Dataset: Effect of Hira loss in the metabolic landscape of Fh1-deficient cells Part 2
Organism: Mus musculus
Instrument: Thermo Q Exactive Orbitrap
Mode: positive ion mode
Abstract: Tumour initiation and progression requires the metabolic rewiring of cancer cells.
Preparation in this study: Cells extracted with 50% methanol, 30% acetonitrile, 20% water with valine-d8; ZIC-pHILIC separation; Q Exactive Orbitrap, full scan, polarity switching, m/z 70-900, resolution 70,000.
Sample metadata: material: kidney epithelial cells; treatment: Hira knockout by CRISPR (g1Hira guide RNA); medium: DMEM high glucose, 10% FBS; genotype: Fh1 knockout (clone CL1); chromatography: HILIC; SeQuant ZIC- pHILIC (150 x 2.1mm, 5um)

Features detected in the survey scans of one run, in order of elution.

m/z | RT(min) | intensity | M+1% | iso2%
543.182 | 9.44 | 2.4e5 | - | -
434.085 | 9.44 | 2.2e5 | - | -
401.214 | 9.44 | 2.1e5 | - | -
147.076 | 9.46 | 1.4e6 | - | -
212.118 | 9.46 | 9.4e5 | - | -
258.227 | 9.46 | 6.9e5 | - | -
345.188 | 9.46 | 4.4e5 | - | -
279.158 | 9.46 | 3.4e5 | - | -
274.091 | 9.46 | 3.2e5 | - | -
149.117 | 9.46 | 3.1e5 | - | -
332.146 | 9.46 | 2.9e5 | - | -
195.123 | 9.46 | 2.4e5 | - | -
86.094 | 9.46 | 2.3e5 | - | -
133.074 | 9.48 | 1.0e6 | - | -
98.984 | 9.48 | 7.8e5 | - | -
343.153 | 9.48 | 7.7e5 | - | -
148.004 | 9.48 | 6.1e5 | - | -
258.079 | 9.48 | 5.5e5 | - | -
332.005 | 9.48 | 3.0e5 | - | -
205.118 | 9.48 | 1.8e5 | - | -
196.064 | 9.50 | 9.9e5 | - | -
310.113 | 9.50 | 8.3e5 | - | -
523.047 | 9.50 | 3.8e5 | - | -
606.219 | 9.50 | 3.1e5 | - | -
398.033 | 9.50 | 2.9e5 | - | -
139.016 | 9.50 | 2.8e5 | - | -
247.140 | 9.53 | 1.0e6 | - | -
201.016 | 9.53 | 6.1e5 | - | -
495.109 | 9.53 | 5.4e5 | - | -
146.081 | 9.53 | 5.0e5 | - | -
773.076 | 9.53 | 3.9e5 | - | -
191.103 | 9.53 | 3.3e5 | - | -
71.072 | 9.53 | 3.3e5 | - | -
620.124 | 9.53 | 3.0e5 | - | -
260.172 | 9.55 | 7.5e5 | - | -
245.080 | 9.55 | 7.0e5 | - | -
388.254 | 9.57 | 5.0e5 | - | -
126.061 | 9.59 | 2.9e5 | - | -
446.159 | 9.61 | 8.2e5 | - | -
124.087 | 9.61 | 7.4e5 | - | -
230.096 | 9.61 | 5.5e5 | - | -
258.166 | 9.61 | 5.4e5 | - | -
114.091 | 9.63 | 1.2e6 | - | -
626.080 | 9.63 | 9.8e5 | - | -
518.092 | 9.63 | 5.0e5 | - | -
715.128 | 9.63 | 4.7e5 | - | -
143.049 | 9.65 | 1.4e6 | - | -
127.019 | 9.65 | 6.4e5 | - | -
132.049 | 9.67 | 1.2e6 | - | -
134.083 | 9.67 | 1.1e6 | - | -
590.113 | 9.67 | 8.2e5 | - | -
72.055 | 9.67 | 3.0e5 | - | -
258.074 | 9.69 | 7.8e5 | - | -
115.050 | 9.69 | 2.3e5 | - | -
131.082 | 9.71 | 9.4e5 | - | -
258.080 | 9.73 | 9.6e5 | - | -
86.095 | 9.73 | 3.2e5 | - | -
520.249 | 9.73 | 2.4e5 | - | -
633.153 | 9.75 | 9.1e5 | - | -
98.984 | 9.77 | 8.8e5 | - | -
87.079 | 9.77 | 6.7e5 | - | -
86.095 | 9.77 | 5.7e5 | - | -
91.052 | 9.77 | 2.0e5 | - | -
284.107 | 9.79 | 1.4e6 | - | -
132.101 | 9.79 | 8.0e5 | - | -
325.154 | 9.79 | 7.4e5 | - | -
283.110 | 9.79 | 5.9e5 | - | -
508.140 | 9.79 | 3.1e5 | - | -
71.072 | 9.79 | 2.9e5 | - | -
82.053 | 9.79 | 2.0e5 | - | -
646.282 | 9.81 | 1.1e6 | - | -
262.103 | 9.81 | 1.1e6 | - | -
600.267 | 9.81 | 2.4e5 | - | -
258.055 | 9.83 | 7.1e5 | - | -
91.988 | 9.83 | 1.9e5 | - | -
125.000 | 9.86 | 1.2e6 | - | -
362.084 | 9.86 | 9.8e5 | - | -
164.092 | 9.86 | 2.4e5 | - | -
258.152 | 9.88 | 1.4e6 | - | -
537.195 | 9.88 | 8.8e5 | - | -
386.169 | 9.88 | 7.1e5 | - | -
212.082 | 9.88 | 3.7e5 | - | -
662.208 | 9.88 | 3.5e5 | - | -
336.087 | 9.90 | 8.6e5 | - | -
108.056 | 9.90 | 7.6e5 | - | -
156.070 | 9.90 | 5.9e5 | - | -
284.080 | 9.90 | 5.3e5 | - | -
451.187 | 9.90 | 4.1e5 | - | -
361.087 | 9.90 | 3.7e5 | - | -
428.215 | 9.90 | 1.4e5 | - | -
189.087 | 9.92 | 4.3e5 | - | -
564.358 | 9.92 | 2.6e5 | - | -
340.153 | 9.94 | 8.6e5 | - | -
88.076 | 9.94 | 5.9e5 | - | -
111.055 | 9.96 | 1.4e6 | - | -
290.134 | 9.96 | 3.3e5 | - | -
332.999 | 9.96 | 2.8e5 | - | -
229.118 | 9.96 | 2.7e5 | - | -
183.078 | 9.96 | 2.6e5 | - | -
146.081 | 9.96 | 2.3e5 | - | -
